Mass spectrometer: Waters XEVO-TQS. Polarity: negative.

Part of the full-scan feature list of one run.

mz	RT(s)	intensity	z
227.142	718	2.0e6	-
140.521	718	2.0e6	-
269.010	718	1.8e6	-
118.817	720	8.3e6	-
119.137	720	6.6e6	-
118.881	720	6.0e6	-
119.265	720	5.3e6	-
420.663	720	3.7e6	-
136.168	720	3.6e6	-
310.685	720	3.2e6	-
198.845	720	2.6e6	-
498.695	720	2.6e6	-
197.052	723	6.4e6	-
196.796	723	4.4e6	-
196.988	723	4.4e6	-
451.710	723	3.3e6	-
498.439	723	2.3e6	-
204.799	723	2.3e6	-
498.567	723	2.3e6	-
425.144	723	2.3e6	-
204.735	723	1.8e6	-
227.334	723	1.6e6	-
324.833	726	4.6e6	-
311.133	726	4.2e6	-
311.070	726	3.9e6	-
338.917	726	3.6e6	-
199.101	726	3.4e6	-
256.655	726	2.5e6	-
311.582	726	2.3e6	-
185.016	726	1.9e6	-
119.009	728	7.4e6	-
310.813	728	4.0e6	-
324.641	728	3.4e6	-
198.909	728	3.3e6	-
253.133	728	3.2e6	-
293.209	728	3.0e6	-
199.293	728	2.1e6	-
325.409	731	3.9e6	-
338.661	731	3.6e6	-
240.970	731	2.6e6	-
